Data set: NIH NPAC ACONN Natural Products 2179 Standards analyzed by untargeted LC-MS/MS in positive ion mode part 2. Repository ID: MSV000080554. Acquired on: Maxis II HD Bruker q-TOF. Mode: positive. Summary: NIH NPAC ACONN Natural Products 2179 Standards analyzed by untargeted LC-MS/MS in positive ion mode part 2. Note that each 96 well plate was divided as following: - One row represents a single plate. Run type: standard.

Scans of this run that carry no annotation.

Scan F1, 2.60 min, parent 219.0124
intense at m/z 143.983	159.008.
moderate at m/z 97.005	98.020	99.004	141.001	143.927	145.981	158.958	161.993.

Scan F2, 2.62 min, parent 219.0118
intense at m/z 143.983	159.009.
moderate at m/z 96.995	99.000	125.973	140.997	143.932	145.979	158.956	219.011.

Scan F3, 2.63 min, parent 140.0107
intense at m/z 78.996	97.008	99.003.
moderate at m/z 88.990	89.993	98.978	122.976	124.970	125.952	127.000.

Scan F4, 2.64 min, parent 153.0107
intense at m/z 97.008.
moderate at m/z 78.997	90.949	108.993	110.019	118.018	122.970	123.007	140.981	141.016.

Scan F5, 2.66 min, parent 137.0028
intense at m/z 86.991	95.009	95.999	104.014.
moderate at m/z 77.987	86.002	97.000	116.006	118.947	125.016.

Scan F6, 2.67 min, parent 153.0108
intense at m/z 97.008	109.012	123.007	141.019.
moderate at m/z 78.999	104.994	108.990	139.003	140.979	141.987.

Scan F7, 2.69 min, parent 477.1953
intense at m/z 98.975	176.990	195.002	237.012	408.185.
moderate at m/z 116.986	133.100	147.117	213.012	408.685.

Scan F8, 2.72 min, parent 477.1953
intense at m/z 98.975	176.990	195.000	213.011	237.011	408.182.
moderate at m/z 116.986	119.086	145.101	175.148.

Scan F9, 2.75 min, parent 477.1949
intense at m/z 95.085	113.097	155.108	173.120	176.991	195.001	237.009.
moderate at m/z 98.976	109.102	137.097.

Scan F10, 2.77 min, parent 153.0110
intense at m/z 97.007	101.013	110.021	141.017.
moderate at m/z 78.994	100.997	122.972	122.999	140.984	141.992.

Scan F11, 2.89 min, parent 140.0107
intense at m/z 97.009	99.003.
moderate at m/z 93.978	97.998	109.967	120.016	124.968	124.999	125.974	129.965.

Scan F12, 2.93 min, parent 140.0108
intense at m/z 78.995	80.993	97.006	99.002	101.005	104.997	117.014	124.967.
moderate at m/z 79.022	126.009.

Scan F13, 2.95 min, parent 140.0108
intense at m/z 78.996	97.008	99.002	110.012	124.966.
moderate at m/z 79.016	101.994	108.997	117.020	123.977.

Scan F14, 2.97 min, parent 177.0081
intense at m/z 86.002	95.009	104.015.
moderate at m/z 86.996	96.007	97.000	116.007	117.004	125.011	126.010.

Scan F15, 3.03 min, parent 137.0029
intense at m/z 86.992	95.010	95.998	104.015.
moderate at m/z 77.989	78.993	86.004	97.003	116.007	116.996.

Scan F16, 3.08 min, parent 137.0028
intense at m/z 86.992	95.009	95.999	104.014.
moderate at m/z 77.986	86.002	97.001	99.004	116.006	134.976.

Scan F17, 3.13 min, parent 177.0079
intense at m/z 86.002	95.009	96.007	104.014.
moderate at m/z 86.993	105.011	108.996	116.007	125.011	147.007.

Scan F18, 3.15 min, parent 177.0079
intense at m/z 86.002	95.009	104.014	116.005.
moderate at m/z 87.998	96.009	105.012	108.996	117.004	125.012.

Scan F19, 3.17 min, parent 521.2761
intense at m/z 275.163	521.274.
moderate at m/z 269.100	276.165.
faint at m/z 293.172.

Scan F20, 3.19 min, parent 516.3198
intense at m/z 83.048	211.098	217.159	229.107	235.169.
moderate at m/z 109.100	119.086	121.102	159.118	253.180.

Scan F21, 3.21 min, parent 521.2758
intense at m/z 275.163	521.277.
moderate at m/z 269.100	276.164	293.163.
faint at m/z 83.049	97.065	211.097	251.094	283.115.

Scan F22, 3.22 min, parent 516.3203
intense at m/z 83.047	211.097	229.106.
moderate at m/z 97.065	121.101	133.103	135.115	175.147	203.180	235.175.

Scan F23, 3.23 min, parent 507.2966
intense at m/z 507.293.
moderate at m/z 261.185	269.099	283.117.
faint at m/z 247.171	248.173	271.113	294.088	333.177	351.173.

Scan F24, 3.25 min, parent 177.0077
intense at m/z 95.009	104.014.
moderate at m/z 86.002	86.994	87.993	96.006	97.003	105.013	116.006	117.004.

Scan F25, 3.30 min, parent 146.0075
intense at m/z 72.929	86.997	95.006	95.996	97.006	104.014	108.957	134.924	136.917.
moderate at m/z 86.006.

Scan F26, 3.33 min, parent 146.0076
intense at m/z 85.997	86.990	95.007	108.959	134.922.
moderate at m/z 77.000	104.004	116.007	128.949	136.921.

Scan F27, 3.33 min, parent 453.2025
intense at m/z 98.975	116.985	176.989	195.001	255.005.
moderate at m/z 95.086	116.008	137.136	213.009	281.032.

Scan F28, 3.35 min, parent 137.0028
intense at m/z 86.992	95.009	95.999	104.015.
moderate at m/z 77.988	86.004	87.996	97.002	116.007	125.011.

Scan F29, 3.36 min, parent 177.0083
intense at m/z 95.009	104.014.
moderate at m/z 86.003	86.992	96.007	97.004	116.006	117.005	125.011	146.009.

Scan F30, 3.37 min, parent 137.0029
intense at m/z 77.987	86.002	86.992	95.009	95.999	104.014.
moderate at m/z 76.997	87.928	97.004	116.005.

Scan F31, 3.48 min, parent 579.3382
intense at m/z 79.020	437.305	465.299	483.315	484.315.
moderate at m/z 119.086	205.155	259.131	277.138	419.295.

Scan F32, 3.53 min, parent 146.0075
intense at m/z 77.985	86.000	86.994	90.950	95.009	104.014.
moderate at m/z 87.994	96.993	120.945	125.011.

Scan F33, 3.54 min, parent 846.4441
intense at m/z 119.086	135.081	415.211.
moderate at m/z 120.092	129.055	147.068	281.135	335.222	416.216	437.215.

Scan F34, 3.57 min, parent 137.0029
intense at m/z 86.992	95.009	95.998	104.016.
moderate at m/z 76.992	77.986	86.004	97.000	98.998	125.011.

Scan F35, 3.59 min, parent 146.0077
intense at m/z 86.001	86.992	90.948	95.006	95.997	104.015	116.908.
moderate at m/z 87.987	109.989	136.915.

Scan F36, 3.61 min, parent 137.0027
intense at m/z 86.992	95.008	96.000.
moderate at m/z 77.987	87.993	96.997	99.007	104.015	105.007	116.007.

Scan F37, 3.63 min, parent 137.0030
intense at m/z 86.993	95.009	95.999	104.014.
moderate at m/z 77.987	85.993	97.003	125.011.
faint at m/z 80.012	116.008.

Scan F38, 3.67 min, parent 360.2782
intense at m/z 73.060	79.053	81.070	91.054	93.071	109.104	123.113	135.116	195.070	213.163.

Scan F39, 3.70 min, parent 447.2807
intense at m/z 291.232.
moderate at m/z 79.020	121.102	135.116	149.134	209.154	235.172	292.235.
faint at m/z 109.103	221.156.

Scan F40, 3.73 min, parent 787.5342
intense at m/z 405.261	419.242.
moderate at m/z 221.156	327.232	359.217	379.239	391.244	393.186	406.263	420.242.

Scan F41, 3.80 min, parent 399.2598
intense at m/z 303.233	321.242.
moderate at m/z 107.086	109.100	119.086	121.101	123.118	137.097	304.238	322.245.

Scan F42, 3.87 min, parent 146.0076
intense at m/z 86.002	95.009.
moderate at m/z 72.936	76.998	86.974	96.002	104.015	116.007	117.121	136.957.

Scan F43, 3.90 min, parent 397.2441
intense at m/z 257.228	283.208	301.215.
moderate at m/z 95.049	121.102	145.103	161.135	163.114	173.132	187.144.

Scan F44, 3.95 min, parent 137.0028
intense at m/z 86.993	95.009	96.000	104.014.
moderate at m/z 77.927	77.988	86.001	97.002	116.009	122.085.

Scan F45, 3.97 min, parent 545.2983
intense at m/z 79.020	107.049	367.188	431.263	449.276	450.282	467.280.
moderate at m/z 131.048	321.183	468.285.

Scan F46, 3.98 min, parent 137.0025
intense at m/z 86.993	95.010	96.000	104.015.
moderate at m/z 77.983	81.924	86.004	88.004	103.971	116.006.

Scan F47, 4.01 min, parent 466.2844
intense at m/z 84.042	105.069	143.085	185.134	350.199.
moderate at m/z 117.072	144.093	175.076	217.123	351.199.

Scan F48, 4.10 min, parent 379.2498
intense at m/z 301.141	379.246.
moderate at m/z 121.095	143.088	181.087	243.108	249.124	302.143	303.240	361.231.

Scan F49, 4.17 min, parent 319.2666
intense at m/z 91.054	109.102	119.086	121.103	135.122	161.132	163.147	235.170.
moderate at m/z 81.070	108.095.

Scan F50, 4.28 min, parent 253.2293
intense at m/z 188.931	253.229.
moderate at m/z 115.053	134.931	137.927	153.099	154.946	170.918	177.900	192.921.

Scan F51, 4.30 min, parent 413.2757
intense at m/z 303.231	335.258.
moderate at m/z 107.085	109.101	123.117	137.097	275.236	285.223	304.237	336.262.

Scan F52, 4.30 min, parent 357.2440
intense at m/z 357.242.
moderate at m/z 112.870	133.104	135.117	153.960	197.034	238.037	259.202	273.179	296.957.

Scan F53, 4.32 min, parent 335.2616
intense at m/z 101.949	109.102	135.081	179.147	303.230	335.262.
moderate at m/z 81.070	97.067	123.119	133.105.

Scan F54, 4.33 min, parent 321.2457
intense at m/z 117.070	119.084	131.087	145.098	159.118	173.132	193.124	207.139	243.214	289.218.

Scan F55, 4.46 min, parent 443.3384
intense at m/z 443.336.
faint at m/z 139.924	140.145	191.035	203.085	214.978	225.042	250.973	287.007	362.104.

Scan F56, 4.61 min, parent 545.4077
intense at m/z 545.404.
faint at m/z 81.031	93.053	119.086	134.108	136.119	149.136	191.182	510.463	528.482.

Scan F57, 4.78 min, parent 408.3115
intense at m/z 250.179.
moderate at m/z 94.029	108.044	150.088	165.107	178.124	192.140	221.175	251.185	266.172.

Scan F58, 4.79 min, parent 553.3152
intense at m/z 251.048	307.109	363.173	419.237	475.299.
moderate at m/z 252.052	299.066	308.116	364.175	476.301.

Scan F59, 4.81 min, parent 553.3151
intense at m/z 251.047	307.111	363.173	419.237	475.300.
moderate at m/z 79.020	308.113	364.176	420.237	476.300.

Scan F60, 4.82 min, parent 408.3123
intense at m/z 221.176	250.177.
moderate at m/z 94.022	122.945	164.106	177.118	192.134	206.154	227.910	266.167.

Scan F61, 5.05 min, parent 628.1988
intense at m/z 223.065	225.043	285.009	299.062	355.070	371.101.
moderate at m/z 91.057	356.072	359.027	372.101.

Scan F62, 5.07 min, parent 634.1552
intense at m/z 634.154.
faint at m/z 135.128	157.104	163.067	178.027	281.198	347.119	357.191	605.465	630.409.

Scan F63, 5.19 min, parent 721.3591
intense at m/z 721.362.
faint at m/z 71.081	95.019	136.073	208.900	384.039	441.306	553.427	587.287	608.387.

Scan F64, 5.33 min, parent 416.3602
intense at m/z 79.020	338.342.
moderate at m/z 80.947	83.083	85.099	92.058	119.083	152.952	219.926	229.070.

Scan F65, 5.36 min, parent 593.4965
intense at m/z 163.149	303.235	321.245	593.499.
moderate at m/z 81.068	107.085	133.104	310.309	445.371	497.410.

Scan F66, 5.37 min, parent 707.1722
intense at m/z 707.172.
faint at m/z 80.946	164.095	299.061	300.035	300.069	357.072	361.025	371.163	651.513.

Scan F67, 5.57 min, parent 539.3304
intense at m/z 497.282	499.277	539.331.
moderate at m/z 283.287	371.171	372.151	441.222	498.290.
faint at m/z 184.890	389.165.

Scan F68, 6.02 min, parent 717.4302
intense at m/z 497.280	717.427.
moderate at m/z 151.111	193.160	441.215	498.284.
faint at m/z 137.095	221.151	228.143	243.136.

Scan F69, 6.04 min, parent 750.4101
intense at m/z 709.387	710.386.
moderate at m/z 331.142	693.352	694.357	695.360	711.386	712.387.
faint at m/z 387.208	487.183.

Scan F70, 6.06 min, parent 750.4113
intense at m/z 709.384	710.387	711.384.
moderate at m/z 693.354	694.359	695.347.
faint at m/z 331.143	333.065	387.212	712.383.

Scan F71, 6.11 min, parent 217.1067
intense at m/z 217.106.
moderate at m/z 80.941	112.912	118.967	126.974	128.963	134.925	151.916	172.091.

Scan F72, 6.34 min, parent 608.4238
intense at m/z 608.424.
faint at m/z 82.945	128.955	187.036	191.184	239.050	323.114	383.152	447.030	465.232.

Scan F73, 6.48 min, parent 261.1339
intense at m/z 261.131.
moderate at m/z 132.056	170.994	194.010	228.889.
faint at m/z 172.991	217.070	220.869	233.000	233.901.

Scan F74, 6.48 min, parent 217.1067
intense at m/z 217.107.
moderate at m/z 91.967	153.934.
faint at m/z 177.101.

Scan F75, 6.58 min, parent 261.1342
intense at m/z 261.131.
moderate at m/z 92.947	95.048	107.089	118.079	124.973	154.946	156.962	188.988	228.899.

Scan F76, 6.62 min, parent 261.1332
intense at m/z 261.132.
moderate at m/z 133.066	152.986	155.065	170.993	180.059.
faint at m/z 74.935	122.966	189.090	228.892.

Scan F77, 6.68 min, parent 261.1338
intense at m/z 261.131.
moderate at m/z 149.064	162.965	163.080	171.003	194.010.
faint at m/z 122.061	156.987	193.877	245.154.

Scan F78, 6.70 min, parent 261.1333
intense at m/z 261.131.
moderate at m/z 151.118	170.996	194.014	220.886	228.893.
faint at m/z 74.939	107.050	121.973	202.049.

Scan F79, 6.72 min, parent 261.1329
intense at m/z 261.132.
moderate at m/z 133.063	170.989.
faint at m/z 120.060	131.956	136.073	152.006	164.112	238.024	245.157.

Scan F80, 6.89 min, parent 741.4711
intense at m/z 383.140	439.204	495.267	551.330	607.393	663.456	664.463.
moderate at m/z 327.078	496.269	608.396.

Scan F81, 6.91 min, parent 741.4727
intense at m/z 383.140	439.203	495.265	551.328	607.393	663.457	664.459.
moderate at m/z 327.078	496.269	552.338.

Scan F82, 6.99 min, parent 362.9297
intense at m/z 90.976	158.965	226.956.
moderate at m/z 93.971	147.111	159.971	169.006	217.180	295.095	300.889.

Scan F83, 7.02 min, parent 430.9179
intense at m/z 90.977	158.964	226.953.
moderate at m/z 117.962	119.085	135.083	226.844	230.982	294.039	326.185.

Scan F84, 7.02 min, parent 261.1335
intense at m/z 261.130.
moderate at m/z 95.048	155.084	189.005.
faint at m/z 138.127	161.094	166.964	185.047	189.082	227.141.

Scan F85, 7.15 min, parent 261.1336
intense at m/z 261.131.
moderate at m/z 92.948	116.970	122.069	131.049	146.074	161.093	164.107	179.091	255.843.

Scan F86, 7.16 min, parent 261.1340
intense at m/z 261.131.
moderate at m/z 149.062	161.094	162.984	170.994.
faint at m/z 92.947	106.064	131.049	189.007	230.873.

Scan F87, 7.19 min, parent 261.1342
intense at m/z 170.998.
moderate at m/z 116.971	121.067	131.078	145.064	158.948	160.093	193.092	198.953	245.152.

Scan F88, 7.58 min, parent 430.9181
intense at m/z 90.977	158.966	226.951.
moderate at m/z 135.973.
faint at m/z 119.084	160.033	179.042	226.893	371.171	372.154.

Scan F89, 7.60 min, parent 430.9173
intense at m/z 90.977	158.965	226.951.
moderate at m/z 156.143	179.165	296.102	311.290	373.145.
faint at m/z 195.046	200.959.

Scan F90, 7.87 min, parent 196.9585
intense at m/z 134.956	152.968.
moderate at m/z 69.942	79.019	114.953	120.939	138.952	139.925	163.070	196.960.

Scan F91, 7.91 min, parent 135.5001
intense at m/z 72.936	86.992	90.947	95.010	95.998	100.937	104.015	108.959.
moderate at m/z 86.001	116.004.

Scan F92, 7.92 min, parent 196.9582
intense at m/z 134.957.
moderate at m/z 91.942	104.961	120.942	133.916	140.926	149.923	150.952	152.969	187.029.

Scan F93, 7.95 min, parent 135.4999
intense at m/z 72.934	86.992	90.947	95.007	95.998	104.015.
moderate at m/z 71.927	86.004	97.007	116.007.

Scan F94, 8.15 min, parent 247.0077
intense at m/z 143.011	143.983	159.008	168.992	186.929	187.003.
moderate at m/z 125.002	140.997	171.905	189.916.

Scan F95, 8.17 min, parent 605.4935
intense at m/z 152.948	170.958	545.488.
moderate at m/z 123.991	155.934	188.968	536.482	545.988	546.492	575.487.

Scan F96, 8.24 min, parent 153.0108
intense at m/z 78.996	97.008	110.020.
moderate at m/z 101.015	104.993	109.010	139.004	140.979	141.016	141.986.

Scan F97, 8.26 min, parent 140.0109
intense at m/z 78.996	97.008	99.004	124.965.
moderate at m/z 80.987	88.990	90.992	106.010	108.989	119.017.

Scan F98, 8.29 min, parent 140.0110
intense at m/z 97.008	99.005.
moderate at m/z 78.994	79.020	80.989	88.994	101.013	117.011	119.012	124.968.

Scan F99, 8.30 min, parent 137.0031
intense at m/z 86.992	95.009	95.999	104.014.
moderate at m/z 77.984	86.003	94.985	116.007	118.943	125.015.

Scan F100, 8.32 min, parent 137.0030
intense at m/z 86.004	86.992	95.008	96.000	104.016.
moderate at m/z 77.986	80.995	86.959	97.000	103.999.

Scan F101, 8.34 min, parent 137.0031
intense at m/z 86.992	95.008	95.998	104.014.
moderate at m/z 77.985	78.991	86.002	87.927	97.003	125.015.

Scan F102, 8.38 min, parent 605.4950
intense at m/z 152.949	170.958	545.489	545.989.
moderate at m/z 137.924	155.934	188.970	321.926	544.480	565.967.

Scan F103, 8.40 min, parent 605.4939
intense at m/z 152.949	170.959	545.490	545.991.
moderate at m/z 137.925	155.935	188.969	247.937	565.963	575.493.

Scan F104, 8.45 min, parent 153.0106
intense at m/z 78.996	79.020	97.007	110.019	140.980.
moderate at m/z 101.014	104.959	104.996	123.007	141.015.

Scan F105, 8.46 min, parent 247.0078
intense at m/z 143.012	143.984	159.008	168.992	186.927	187.003.
moderate at m/z 125.004	140.997	168.918	171.906.

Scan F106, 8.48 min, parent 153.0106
intense at m/z 78.997	97.008	140.982	141.016.
moderate at m/z 90.946	101.014	108.958	118.013	123.011	141.987.
